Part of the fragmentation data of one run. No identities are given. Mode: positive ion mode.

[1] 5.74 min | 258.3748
{"peaks": {"44.9589": 67, "97.0972": 75, "105.1094": 58, "108.1203": 82, "129.1128": 82, "132.9519": 56, "139.0590": 58, "143.1446": 75, "147.1614": 85, "150.8888": 93, "157.1556": 71, "159.1658": 58, "160.1718": 62, "176.9594": 62, "176.9965": 65, "180.9776": 62, "184.1944": 58, "185.1899": 62, "192.1699": 73, "198.9897": 58, "199.0093": 62, "199.2312": 87, "201.0044": 76, "202.0167": 100, "217.0195": 71, "221.1678": 58, "235.0340": 82, "237.0340": 75}}

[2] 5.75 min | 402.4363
{"peaks": {"116.1121": 24, "137.1435": 25, "153.0777": 22, "165.0985": 27, "174.1139": 23, "181.1169": 29, "187.0555": 23, "192.1340": 23, "193.0815": 22, "193.1562": 23, "203.0564": 28, "205.2149": 22, "229.1422": 28, "230.2242": 100, "230.2674": 23, "239.9450": 25, "257.1804": 25, "281.0741": 24, "286.3076": 76, "287.3105": 45, "287.7238": 25, "291.0184": 23, "293.1597": 40, "305.1800": 28, "317.2483": 25, "328.3954": 25, "335.2774": 32, "373.2685": 27}}

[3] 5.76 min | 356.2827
{"peaks": {"99.0110": 15, "119.1311": 12, "135.0441": 14, "141.0416": 13, "147.0849": 17, "149.0643": 12, "156.0933": 51, "159.0541": 26, "171.0561": 13, "182.0991": 19, "189.0794": 12, "191.1077": 20, "194.1662": 47, "207.0954": 15, "217.1228": 22, "219.1311": 29, "228.1408": 45, "229.1536": 11, "237.1538": 14, "275.2230": 100, "275.7233": 25, "276.2301": 20, "276.7333": 12, "293.1631": 55, "295.1655": 12, "311.1792": 32, "321.1649": 18, "356.2814": 37}}

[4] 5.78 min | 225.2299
{"peaks": {"101.9862": 40, "104.9947": 35, "114.0017": 27, "120.1195": 44, "120.9948": 41, "121.1427": 19, "123.0253": 35, "123.0584": 33, "128.1240": 36, "136.9871": 32, "139.0127": 100, "149.0785": 29, "149.1456": 34, "150.0781": 42, "151.0037": 41, "151.0624": 25, "157.0309": 30, "158.0627": 30, "159.0402": 28, "163.0667": 25, "167.0200": 34, "175.0476": 34, "176.9674": 40, "182.0530": 41, "182.9888": 50, "187.1099": 36, "191.0815": 41, "206.1198": 37}}

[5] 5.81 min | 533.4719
{"peaks": {"109.1451": 7, "133.0415": 6, "174.1533": 8, "185.1059": 7, "192.0816": 9, "196.0830": 7, "203.1261": 6, "209.1198": 7, "251.2206": 6, "256.1854": 6, "259.1764": 7, "269.7672": 7, "289.2215": 6, "289.2824": 7, "295.1895": 6, "298.2204": 6, "311.3236": 6, "333.2831": 7, "337.3362": 8, "338.2032": 7, "356.2801": 8, "357.2928": 10, "358.7452": 7, "361.3097": 9, "387.2726": 9, "469.1201": 7, "477.3907": 7, "533.4726": 100}}

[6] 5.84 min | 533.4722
{"peaks": {"145.1520": 5, "159.0603": 6, "195.1865": 5, "215.2637": 5, "251.2994": 7, "256.1345": 5, "259.2498": 6, "265.1319": 6, "267.2135": 7, "273.2504": 5, "275.2249": 8, "276.2939": 5, "282.1631": 5, "285.3114": 5, "319.3080": 6, "326.3138": 6, "349.3484": 5, "354.2916": 7, "356.2838": 6, "363.4354": 5, "367.2590": 5, "371.3682": 7, "408.4886": 5, "433.3146": 5, "475.4400": 5, "496.1996": 5, "503.4487": 6, "533.4725": 100}}

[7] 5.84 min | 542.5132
{"peaks": {"96.1151": 81, "109.0661": 73, "146.9586": 89, "149.1845": 75, "182.0987": 70, "194.1922": 68, "195.1726": 83, "219.2155": 73, "229.1392": 75, "240.2627": 70, "261.1355": 84, "263.1552": 78, "268.3144": 70, "285.2576": 76, "297.2861": 76, "313.2230": 75, "321.3207": 75, "325.3007": 71, "342.3522": 70, "356.2801": 83, "357.2914": 71, "367.2781": 86, "375.2632": 100, "378.9624": 73, "381.2598": 73, "393.7628": 73, "399.2841": 70, "465.3812": 70}}

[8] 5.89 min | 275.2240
{"peaks": {"99.0796": 33, "102.0525": 39, "105.1083": 39, "109.1389": 27, "113.0325": 32, "115.0134": 27, "115.0924": 27, "116.0039": 34, "119.1246": 27, "123.1578": 26, "125.0381": 27, "131.0487": 100, "131.1358": 29, "138.0749": 29, "143.0521": 39, "147.0850": 49, "149.0648": 51, "155.0715": 31, "157.0608": 32, "157.1407": 36, "161.1924": 27, "175.1529": 29, "191.0910": 40, "195.9879": 27, "203.2294": 29, "233.1762": 33, "255.3037": 35, "273.2652": 27}}

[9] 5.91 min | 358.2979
{"peaks": {"112.0548": 14, "123.1622": 22, "131.0502": 28, "147.0844": 37, "149.0684": 15, "156.0925": 100, "159.0528": 16, "168.0936": 13, "174.1034": 27, "182.1010": 23, "186.1690": 15, "196.1793": 16, "207.1785": 13, "219.1010": 21, "228.1382": 82, "237.1519": 35, "243.3020": 20, "261.1233": 21, "275.1459": 20, "275.2240": 20, "277.2417": 97, "277.7398": 23, "278.2447": 21, "293.1624": 30, "311.1846": 28, "315.2790": 17, "317.2945": 16, "358.2979": 41}}

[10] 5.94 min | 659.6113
{"peaks": {"92.0798": 24, "101.0587": 24, "102.1028": 23, "115.0805": 24, "119.1290": 25, "123.0297": 24, "128.0868": 23, "141.1109": 24, "154.1360": 23, "159.1431": 31, "159.1770": 23, "175.2056": 23, "199.2172": 25, "219.1683": 28, "226.0372": 24, "241.2850": 42, "243.3048": 32, "259.3053": 35, "261.3177": 54, "275.2348": 26, "333.3660": 54, "335.3833": 100, "336.3895": 46, "340.2966": 28, "438.3593": 27, "442.4195": 24, "479.4922": 28, "496.8737": 25}}

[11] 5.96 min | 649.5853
{"peaks": {"107.0899": 7, "132.1476": 8, "137.1805": 8, "147.1734": 8, "181.1946": 7, "194.1922": 7, "217.2770": 14, "235.2992": 12, "250.1364": 7, "275.2216": 8, "309.3179": 6, "311.3741": 11, "312.3746": 7, "335.3015": 8, "349.3782": 7, "351.2260": 7, "357.3065": 11, "391.1760": 6, "394.2843": 7, "399.3517": 7, "413.2819": 6, "417.2814": 8, "487.0286": 6, "517.3167": 7, "580.1204": 7, "592.5991": 7, "616.7529": 8, "649.5875": 100}}

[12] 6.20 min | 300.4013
{"peaks": {"95.1229": 37, "96.1170": 29, "109.0266": 35, "109.1430": 34, "115.0988": 35, "117.1127": 30, "119.1290": 29, "121.1442": 100, "124.0011": 28, "130.1280": 33, "134.1435": 32, "136.9801": 28, "137.1735": 33, "143.1375": 54, "164.9837": 34, "170.1497": 39, "171.1719": 35, "172.1862": 45, "186.1337": 41, "186.1935": 28, "207.1932": 27, "213.0005": 34, "218.0705": 31, "223.1824": 32, "228.2632": 35, "233.2036": 27, "245.1498": 31, "270.1335": 30}}

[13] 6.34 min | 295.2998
{"peaks": {"66.9480": 16, "84.9959": 15, "95.1205": 17, "109.1056": 21, "125.0448": 14, "131.0482": 13, "133.0116": 14, "135.1644": 14, "136.9498": 14, "136.9897": 14, "137.1090": 100, "141.0329": 14, "147.1366": 14, "149.1116": 13, "155.1583": 15, "161.1563": 14, "171.1768": 13, "172.1183": 18, "175.0555": 13, "184.1917": 13, "185.1844": 14, "201.9799": 16, "219.2597": 14, "243.1716": 16, "259.2018": 19, "266.1180": 13, "281.2477": 14, "295.2989": 18}}

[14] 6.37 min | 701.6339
{"peaks": {"104.1443": 25, "133.1057": 25, "159.0226": 20, "218.1940": 21, "220.1891": 23, "295.2373": 26, "297.0287": 20, "349.3250": 22, "379.9705": 20, "385.2813": 21, "387.3783": 20, "391.2508": 20, "419.4364": 28, "435.3680": 22, "435.4261": 25, "437.3517": 64, "437.4263": 38, "438.3615": 26, "453.4143": 25, "515.9819": 25, "517.8464": 23, "521.7128": 25, "525.4777": 25, "526.9955": 24, "537.4884": 21, "699.6245": 33, "699.7003": 27, "701.6328": 100}}

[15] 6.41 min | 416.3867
{"peaks": {"121.1426": 14, "133.1138": 20, "147.0907": 10, "151.1676": 11, "156.0947": 10, "173.1985": 9, "186.1488": 10, "196.1861": 19, "249.2086": 15, "252.2216": 11, "257.1868": 11, "268.2379": 21, "268.7253": 10, "271.2470": 11, "276.2693": 10, "277.2413": 100, "277.7434": 24, "278.2547": 20, "279.7486": 22, "289.2700": 17, "295.1723": 10, "297.7668": 10, "325.3509": 9, "329.2256": 11, "335.3831": 14, "337.3288": 16, "353.2567": 12, "414.4399": 14}}

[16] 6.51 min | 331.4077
{"peaks": {"93.1045": 49, "125.1026": 40, "129.1173": 41, "141.1228": 58, "147.0817": 38, "148.1530": 48, "148.1700": 37, "149.0631": 44, "149.1116": 47, "149.9050": 44, "151.1113": 54, "152.8388": 51, "154.9996": 44, "159.0176": 41, "161.1997": 48, "164.0289": 51, "166.1619": 39, "171.0597": 44, "175.0054": 45, "177.0919": 96, "184.0458": 36, "221.2270": 38, "227.1128": 47, "233.1745": 100, "241.0933": 50, "275.2216": 36, "276.2429": 36, "317.2944": 39}}

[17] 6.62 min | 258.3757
{"peaks": {"102.9594": 50, "113.0938": 36, "117.1171": 60, "117.9673": 50, "118.9631": 73, "119.1298": 64, "127.0874": 38, "136.9821": 70, "147.0189": 43, "149.0095": 37, "154.9982": 39, "155.0219": 45, "158.1553": 49, "162.1833": 38, "168.0247": 65, "171.1696": 100, "171.1977": 41, "173.0186": 43, "175.0118": 39, "176.1686": 54, "179.0228": 53, "194.9836": 43, "217.0048": 44, "217.2336": 42, "229.0668": 39, "236.0207": 48, "237.0370": 40, "256.3021": 63}}

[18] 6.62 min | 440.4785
{"peaks": {"99.0200": 100, "115.0689": 47, "142.0848": 60, "155.0656": 73, "156.0919": 50, "156.1591": 41, "165.1141": 44, "173.0853": 86, "186.1391": 36, "192.1833": 42, "194.1950": 42, "195.0670": 41, "201.2084": 36, "203.1982": 35, "205.1008": 47, "211.1743": 35, "222.1903": 35, "223.2299": 39, "227.2899": 41, "239.1070": 36, "251.1827": 49, "269.7280": 36, "276.2396": 53, "311.2639": 36, "320.1479": 38, "336.3461": 36, "344.3107": 53, "432.8879": 40}}

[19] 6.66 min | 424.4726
{"peaks": {"74.0710": 30, "95.1203": 27, "108.0589": 40, "126.0748": 61, "128.0857": 27, "144.1165": 28, "148.1821": 34, "152.1015": 27, "152.1300": 35, "164.1101": 54, "165.0931": 28, "175.2135": 34, "182.1250": 100, "182.1873": 26, "200.1059": 26, "214.1087": 26, "221.2004": 27, "222.2003": 36, "229.0638": 31, "258.3213": 27, "307.2315": 26, "358.4022": 28, "376.4316": 54, "388.4272": 61, "389.4198": 29, "389.4456": 28, "404.4449": 63, "406.4576": 83}}

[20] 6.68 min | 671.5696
{"peaks": {"104.1098": 9, "165.1448": 8, "203.1320": 10, "225.2060": 9, "235.2171": 8, "247.2986": 10, "249.0923": 9, "283.1248": 100, "284.1317": 13, "284.1996": 9, "320.3730": 9, "321.2458": 9, "389.0137": 9, "389.4468": 54, "390.4470": 20, "391.4462": 9, "429.4161": 9, "474.8369": 10, "489.3765": 16, "490.3909": 9, "491.4343": 13, "497.3530": 12, "526.4611": 10, "539.5189": 9, "591.4705": 9, "601.4926": 15, "602.5334": 10, "671.5693": 20}}

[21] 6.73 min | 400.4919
{"peaks": {"100.8895": 41, "107.1249": 40, "109.1430": 39, "125.0402": 42, "144.1549": 48, "145.1521": 47, "147.1331": 40, "149.1859": 70, "157.1630": 37, "158.1652": 40, "159.1736": 65, "162.1705": 38, "163.0031": 41, "169.1670": 40, "171.1820": 97, "181.0846": 38, "201.2393": 38, "231.2016": 40, "238.0769": 43, "238.2029": 45, "260.7550": 86, "262.1518": 47, "273.2930": 44, "273.7506": 48, "312.2161": 38, "341.3925": 96, "391.1678": 41, "400.4937": 100}}

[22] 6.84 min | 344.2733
{"peaks": {"109.1410": 100, "130.1235": 36, "145.1544": 36, "153.1107": 30, "154.9957": 42, "167.1332": 38, "171.1612": 31, "185.1140": 33, "197.1072": 30, "211.0586": 77, "229.0638": 40, "237.1198": 31, "246.2012": 38, "260.2315": 45, "260.7563": 52, "269.7607": 37, "271.2863": 37, "278.2812": 60, "280.2971": 35, "281.1709": 34, "281.2009": 32, "282.6983": 30, "292.3407": 33, "297.2380": 38, "311.0918": 31, "311.1339": 30, "311.2112": 33, "335.1227": 45}}

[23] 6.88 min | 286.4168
{"peaks": {"95.1166": 30, "99.0209": 25, "128.0677": 30, "129.1195": 28, "130.1257": 26, "131.0486": 100, "134.9932": 28, "135.0394": 28, "136.9799": 47, "138.1100": 26, "141.0424": 32, "150.1488": 31, "154.9996": 34, "155.0542": 28, "164.9812": 32, "165.0425": 38, "173.0073": 33, "177.0309": 33, "178.0547": 28, "180.0496": 26, "182.8327": 26, "188.0968": 26, "198.0361": 30, "205.2006": 28, "213.0615": 32, "224.2303": 28, "240.2651": 29, "253.0491": 26}}

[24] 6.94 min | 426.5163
{"peaks": {"47.9568": 27, "85.0591": 26, "104.1443": 25, "115.1073": 27, "121.1456": 48, "125.1093": 24, "134.1365": 23, "145.1616": 23, "147.1662": 24, "165.1501": 24, "196.1722": 26, "207.1785": 36, "239.2209": 27, "246.1324": 28, "273.7672": 24, "283.2910": 32, "297.3067": 28, "315.3091": 100, "325.3271": 28, "326.9685": 24, "331.0447": 24, "332.9742": 34, "333.3012": 29, "336.7843": 24, "359.3072": 27, "367.4205": 24, "378.4368": 38, "426.5193": 27}}

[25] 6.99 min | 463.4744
{"peaks": {"95.1185": 6, "99.0267": 7, "112.1496": 6, "166.1183": 14, "169.1438": 8, "179.1001": 6, "185.1872": 7, "191.2411": 7, "194.1284": 6, "199.1673": 7, "230.2282": 7, "247.7308": 7, "267.1972": 7, "270.8603": 10, "273.3228": 7, "274.0538": 9, "294.2361": 7, "312.1248": 7, "339.4085": 8, "342.9565": 7, "351.4312": 7, "384.4250": 7, "403.4273": 10, "406.4233": 9, "406.4514": 8, "444.4775": 7, "460.4958": 7, "463.4781": 100}}

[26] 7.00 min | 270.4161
{"peaks": {"99.0197": 89, "101.0216": 96, "104.1443": 81, "105.0767": 81, "108.1285": 77, "109.1410": 64, "116.9921": 53, "118.9617": 94, "120.9587": 58, "124.0939": 85, "136.9778": 66, "137.1828": 17, "141.0116": 72, "165.0400": 79, "169.1567": 79, "173.0387": 64, "179.9775": 85, "184.1739": 57, "190.1142": 74, "193.0400": 100, "200.1425": 19, "208.9500": 62, "221.1441": 77, "222.0686": 43, "226.2198": 81, "226.2455": 64, "244.2717": 94, "248.0254": 51}}

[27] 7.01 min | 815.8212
{"peaks": {"191.1695": 18, "235.2141": 16, "263.1843": 16, "341.4247": 19, "358.3344": 19, "363.3291": 15, "367.3124": 15, "380.4246": 16, "386.2860": 16, "411.4912": 17, "418.4003": 17, "419.3454": 16, "430.4438": 19, "431.4272": 19, "443.1859": 16, "451.5133": 23, "465.4112": 15, "477.4168": 20, "495.5745": 18, "519.5464": 16, "615.5868": 18, "623.4493": 15, "633.0583": 23, "637.3426": 15, "686.5175": 18, "707.7440": 17, "748.7245": 20, "815.8153": 100}}

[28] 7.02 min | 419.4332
{"peaks": {"109.1430": 6, "135.1667": 5, "137.1759": 7, "138.1100": 5, "151.0551": 5, "155.1318": 7, "163.0158": 6, "165.0885": 6, "174.1113": 6, "190.9659": 5, "209.1572": 5, "221.0198": 5, "234.0555": 5, "235.2110": 5, "241.1335": 7, "250.2183": 6, "252.2185": 5, "257.1900": 5, "266.7549": 7, "277.2860": 5, "293.2461": 22, "308.0100": 6, "360.3417": 5, "377.3018": 6, "402.4524": 6, "417.4088": 5, "417.4630": 6, "419.4337": 100}}

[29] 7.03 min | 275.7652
{"peaks": {"99.0804": 49, "111.0163": 63, "117.0955": 63, "123.1578": 56, "131.0492": 62, "141.0424": 70, "149.0800": 90, "150.1122": 80, "155.1285": 52, "162.1985": 49, "163.0108": 54, "180.1244": 59, "182.2222": 51, "184.1392": 63, "189.0864": 49, "190.1696": 69, "197.1575": 61, "199.0121": 72, "199.0398": 68, "210.9921": 58, "213.0528": 51, "228.7476": 77, "235.0445": 73, "248.1853": 58, "249.1646": 55, "264.1567": 51, "273.2659": 56, "273.2866": 100}}

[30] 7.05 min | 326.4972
{"peaks": {"105.1134": 89, "107.1270": 92, "113.0663": 94, "113.1131": 81, "133.1517": 72, "135.1633": 79, "137.1432": 74, "138.1263": 68, "143.0493": 68, "144.1107": 91, "149.0630": 100, "157.0708": 87, "157.1556": 77, "163.0158": 89, "166.1439": 77, "167.1949": 66, "181.0955": 100, "185.1438": 77, "189.1192": 70, "196.9759": 98, "206.0141": 75, "225.1792": 66, "233.1653": 91, "251.1795": 66, "277.1965": 85, "278.3211": 68, "295.8430": 79, "324.3802": 68}}

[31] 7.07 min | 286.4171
{"peaks": {"104.1422": 97, "107.1229": 43, "118.9606": 100, "125.0435": 56, "126.0909": 40, "128.1195": 50, "129.0336": 38, "135.1065": 37, "136.9808": 44, "151.0355": 38, "154.9979": 85, "161.1659": 47, "163.0083": 69, "166.1285": 38, "173.0780": 50, "176.1765": 38, "179.0334": 41, "184.1390": 38, "185.1140": 45, "199.1216": 42, "200.2073": 43, "206.1255": 38, "209.1918": 38, "213.1509": 36, "221.0879": 36, "225.1493": 49, "249.1677": 37, "271.1913": 49}}

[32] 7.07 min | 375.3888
{"peaks": {"68.0716": 23, "107.1249": 29, "133.1609": 29, "135.1297": 28, "136.9801": 22, "145.1520": 21, "149.0921": 20, "165.1244": 29, "183.1823": 20, "189.1329": 22, "203.2124": 23, "204.7589": 21, "211.0412": 21, "215.1235": 20, "228.2872": 20, "231.2653": 27, "244.2188": 20, "263.2973": 27, "271.0012": 22, "279.1585": 21, "287.2513": 20, "303.2531": 20, "309.1744": 27, "319.0736": 22, "319.3079": 26, "331.3345": 20, "360.0848": 25, "375.3908": 100}}

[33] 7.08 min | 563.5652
{"peaks": {"104.1435": 12, "148.8249": 10, "149.0779": 10, "159.1833": 10, "163.2039": 9, "209.1572": 9, "214.0884": 9, "258.9935": 9, "270.3036": 10, "293.2817": 100, "293.3569": 9, "294.2843": 23, "304.3112": 9, "315.3014": 11, "319.2902": 10, "319.3364": 9, "335.4049": 10, "378.0059": 10, "378.3736": 10, "393.2495": 12, "418.1275": 12, "443.9867": 10, "458.4433": 10, "477.4086": 13, "496.5543": 11, "536.5935": 9, "561.5447": 14, "561.5904": 10}}

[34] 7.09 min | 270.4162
{"peaks": {"98.0291": 43, "99.0781": 100, "101.0116": 34, "104.1402": 38, "111.1191": 46, "116.1004": 57, "117.1106": 42, "121.0506": 54, "133.1172": 57, "140.9762": 33, "145.1376": 42, "150.1415": 42, "154.9996": 38, "165.0962": 47, "169.0610": 30, "171.1560": 38, "175.0449": 39, "181.0231": 40, "181.0419": 47, "183.1396": 48, "185.9762": 22, "190.9824": 46, "197.2079": 37, "199.0374": 56, "199.1638": 27, "201.1632": 63, "224.0962": 41, "233.1154": 41}}

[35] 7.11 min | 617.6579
{"peaks": {"121.1098": 66, "131.1358": 71, "133.0368": 65, "134.1365": 65, "165.1576": 69, "197.1548": 72, "205.0410": 69, "209.1889": 100, "258.2381": 65, "263.2266": 66, "274.2911": 68, "283.2307": 65, "291.3413": 97, "294.2770": 79, "301.2515": 65, "306.7781": 99, "315.3180": 65, "317.2518": 69, "341.4247": 87, "347.0122": 68, "348.3892": 69, "359.4015": 63, "363.3525": 65, "379.4158": 85, "475.2143": 69, "510.3815": 63, "597.7123": 78, "615.5964": 79}}

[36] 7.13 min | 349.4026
{"peaks": {"105.1094": 16, "109.1032": 39, "115.0518": 17, "123.1268": 40, "136.1334": 18, "137.1455": 17, "150.1122": 19, "151.1285": 19, "157.1606": 30, "171.1091": 19, "174.1691": 31, "177.2243": 16, "179.2075": 100, "180.2112": 18, "185.1953": 19, "193.1590": 18, "195.1392": 18, "196.1499": 17, "204.1612": 17, "211.0441": 21, "213.2039": 20, "235.9626": 20, "248.2354": 17, "265.2485": 17, "285.9943": 18, "286.2266": 18, "306.2867": 22, "329.3086": 16}}

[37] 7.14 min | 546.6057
{"peaks": {"121.1090": 40, "131.1199": 25, "133.1350": 76, "147.0335": 65, "148.1361": 27, "165.1511": 29, "177.1876": 26, "184.1492": 27, "187.1644": 24, "190.0593": 40, "208.0707": 38, "209.1888": 38, "211.2148": 23, "229.0608": 28, "234.2869": 26, "247.3066": 24, "271.2306": 23, "287.2715": 27, "291.3383": 46, "298.3063": 22, "443.4131": 25, "461.4392": 100, "462.4473": 51, "464.4541": 27, "487.4613": 37, "489.4507": 29, "515.5163": 25, "536.3307": 23}}

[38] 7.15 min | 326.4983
{"peaks": {"105.1063": 83, "107.1332": 83, "118.9639": 81, "119.1268": 69, "120.1304": 69, "123.1600": 76, "133.1494": 81, "141.0897": 100, "146.1201": 76, "151.1309": 81, "152.1604": 74, "156.1193": 76, "157.1107": 80, "161.1128": 72, "170.9503": 81, "171.1638": 69, "175.1450": 81, "179.0148": 78, "182.1604": 72, "187.2107": 74, "193.0041": 80, "212.1995": 83, "213.2504": 76, "216.9726": 98, "218.1734": 70, "271.1454": 70, "271.2470": 69, "295.3536": 76}}

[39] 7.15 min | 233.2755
{"peaks": {"99.0982": 30, "107.1208": 31, "115.0945": 35, "119.1289": 29, "121.1317": 31, "128.1082": 31, "135.1065": 32, "137.1082": 27, "140.9644": 28, "142.1366": 29, "145.0705": 33, "148.1821": 30, "149.1505": 27, "151.1725": 27, "159.1406": 31, "161.1542": 50, "170.9868": 30, "171.0987": 29, "171.1794": 56, "174.2032": 29, "175.1319": 27, "178.9855": 37, "179.0947": 34, "181.0794": 27, "202.2233": 29, "203.2136": 34, "217.2394": 100, "219.2420": 29}}

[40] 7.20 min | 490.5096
{"peaks": {"113.0367": 4, "123.0275": 4, "146.0542": 10, "177.0574": 15, "179.1373": 5, "193.1117": 5, "235.2385": 4, "249.2023": 4, "249.2400": 4, "272.7505": 5, "292.1434": 4, "293.2808": 5, "353.4369": 8, "367.4509": 21, "429.4323": 9, "445.4346": 15, "446.4405": 4, "447.4510": 100, "447.5420": 4, "447.9127": 4, "448.4537": 19, "449.4572": 10, "450.4649": 4, "451.4075": 4, "471.4900": 4, "487.5410": 10, "488.5509": 11, "490.5070": 7}}

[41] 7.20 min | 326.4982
{"peaks": {"79.0037": 83, "111.0855": 56, "113.0349": 84, "121.1054": 60, "123.1246": 62, "123.1622": 81, "129.1037": 78, "135.1690": 68, "149.0703": 81, "155.0988": 83, "166.9917": 59, "184.1402": 79, "192.0733": 70, "193.0290": 67, "195.9966": 62, "197.1603": 71, "206.0855": 56, "210.1284": 67, "214.2136": 56, "227.2358": 70, "228.2151": 62, "229.0668": 76, "230.0228": 70, "233.2796": 60, "242.1639": 100, "252.0952": 68, "280.1871": 57, "311.3236": 57}}

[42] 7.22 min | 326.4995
{"peaks": {"101.0365": 51, "109.0994": 33, "115.1180": 42, "118.9652": 38, "119.1305": 100, "121.1032": 49, "121.1402": 35, "127.1211": 48, "133.1540": 68, "136.9849": 46, "139.9005": 37, "154.9928": 45, "159.0276": 31, "163.0104": 43, "181.1731": 40, "184.1404": 62, "201.1519": 50, "203.1499": 31, "211.0470": 41, "211.9560": 33, "220.2038": 40, "228.1670": 33, "228.9795": 39, "277.2661": 31, "281.7686": 44, "286.2940": 41, "290.2684": 33, "290.9572": 33}}

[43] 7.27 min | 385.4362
{"peaks": {"52.8940": 7, "107.1250": 6, "114.1441": 7, "121.0550": 6, "123.1202": 6, "133.1138": 7, "139.1261": 6, "149.1529": 6, "151.1285": 6, "152.0917": 6, "153.1121": 8, "162.0313": 8, "167.1049": 7, "167.1821": 8, "170.1731": 7, "180.0363": 6, "181.1142": 9, "181.1330": 6, "185.0517": 6, "191.2081": 7, "194.1229": 6, "205.1579": 7, "215.1089": 6, "272.1886": 7, "272.9543": 6, "295.2236": 8, "316.2918": 6, "385.4356": 100}}

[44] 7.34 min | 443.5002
{"peaks": {"113.1023": 6, "136.9428": 5, "162.8608": 5, "165.1485": 23, "181.1860": 8, "189.2260": 5, "193.2337": 5, "195.1698": 5, "196.1304": 7, "207.1900": 5, "221.1619": 5, "240.2842": 5, "247.1766": 5, "252.2216": 5, "255.2369": 5, "258.0142": 5, "274.7759": 5, "288.2716": 5, "297.3072": 8, "309.2759": 5, "331.3454": 5, "342.3228": 5, "349.4182": 5, "364.9814": 5, "369.4021": 6, "401.4507": 5, "423.4068": 5, "443.4986": 100}}

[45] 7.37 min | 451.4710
{"peaks": {"123.0871": 40, "133.1517": 40, "149.0883": 38, "163.0031": 39, "182.1228": 52, "184.1395": 70, "185.1492": 44, "197.1548": 42, "199.1104": 42, "202.1497": 37, "223.1913": 37, "231.2562": 39, "238.2368": 40, "259.2531": 55, "274.7729": 45, "275.2822": 43, "283.7823": 38, "296.7818": 51, "332.3173": 83, "333.3217": 100, "334.7746": 40, "400.4006": 62, "415.4309": 81, "432.4797": 54, "433.4556": 95, "433.5052": 40, "449.4678": 39, "451.4771": 79}}

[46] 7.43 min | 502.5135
{"peaks": {"97.1188": 14, "121.0077": 8, "123.0871": 9, "123.9964": 8, "177.0562": 48, "195.0775": 10, "204.1754": 9, "219.0563": 9, "221.1945": 9, "250.1805": 9, "255.7555": 9, "262.2874": 8, "274.7901": 12, "277.7469": 10, "338.3312": 9, "341.2960": 11, "370.7998": 10, "379.4539": 9, "417.3871": 9, "439.3642": 9, "441.4346": 21, "445.4323": 14, "447.4620": 9, "452.3765": 9, "459.4577": 100, "460.4596": 36, "461.4604": 16, "500.4964": 9}}

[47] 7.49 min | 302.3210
{"peaks": {"105.1053": 31, "107.1208": 44, "116.1068": 44, "118.9648": 54, "118.9921": 37, "131.0492": 37, "132.1407": 38, "143.1374": 40, "147.0286": 43, "165.0323": 34, "165.1269": 34, "169.0765": 36, "175.0149": 75, "177.0199": 37, "184.1442": 100, "193.0345": 49, "195.0586": 33, "195.9771": 42, "207.0238": 32, "209.0766": 43, "211.0412": 44, "213.0586": 38, "221.0613": 33, "227.0618": 37, "233.2218": 35, "258.0394": 42, "267.2948": 35, "298.2788": 43}}

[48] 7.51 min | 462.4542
{"peaks": {"94.1021": 26, "106.0912": 31, "176.1792": 45, "180.2097": 28, "181.1879": 26, "197.0989": 27, "202.1992": 32, "206.1341": 26, "208.2063": 75, "209.2148": 43, "216.1834": 48, "226.2311": 38, "248.2457": 26, "253.1012": 27, "254.2488": 26, "275.2678": 27, "296.8024": 30, "344.3083": 43, "345.3197": 26, "348.2852": 26, "350.2849": 39, "379.2957": 33, "392.4367": 27, "400.3936": 40, "402.4102": 54, "445.5399": 28, "460.4377": 63, "462.4578": 100}}

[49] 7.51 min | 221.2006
{"peaks": {"92.0932": 29, "111.0100": 26, "112.0590": 24, "117.0740": 35, "119.0464": 25, "131.0512": 32, "133.0782": 26, "133.1540": 32, "136.1636": 27, "149.0677": 28, "149.1529": 32, "150.1122": 30, "151.1309": 30, "153.0087": 39, "165.1295": 31, "167.0714": 34, "171.0414": 28, "172.1078": 25, "175.0871": 53, "175.1081": 24, "179.1000": 28, "179.2119": 36, "186.0930": 30, "197.1197": 30, "201.1943": 27, "205.1265": 32, "206.1231": 100, "215.1352": 26}}

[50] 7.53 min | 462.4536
{"peaks": {"119.1311": 35, "151.1676": 28, "171.1404": 26, "181.1882": 46, "197.0917": 32, "208.2106": 28, "208.2402": 25, "217.1925": 26, "230.2040": 29, "241.2664": 24, "245.1996": 25, "248.0285": 29, "261.2073": 24, "262.2454": 30, "268.2459": 25, "271.2273": 25, "273.0859": 30, "290.2405": 35, "293.2808": 26, "340.0689": 32, "347.2310": 27, "348.9913": 27, "351.2884": 29, "361.3740": 28, "392.4367": 25, "400.4065": 37, "402.4063": 27, "462.4478": 100}}

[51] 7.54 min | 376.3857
{"peaks": {"102.9069": 33, "129.1195": 36, "131.1359": 33, "137.1502": 60, "147.1693": 33, "149.1840": 35, "155.1624": 65, "163.1390": 54, "172.1809": 38, "175.1292": 39, "177.2005": 43, "187.2188": 43, "189.2369": 33, "191.2081": 34, "201.1999": 34, "204.1724": 39, "217.1582": 33, "230.1617": 41, "235.2189": 34, "249.2400": 36, "254.9635": 35, "264.2161": 86, "267.3078": 33, "284.2298": 40, "291.2581": 33, "306.7746": 33, "316.3407": 71, "376.3816": 100}}

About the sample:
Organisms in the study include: Acropora, Porites
Mass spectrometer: maXis
This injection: material: coral or algae tissue disc; setting: Vostok island; method: maXis qTOF positive mode; transect sample: A; extract: 70% methanol
Study: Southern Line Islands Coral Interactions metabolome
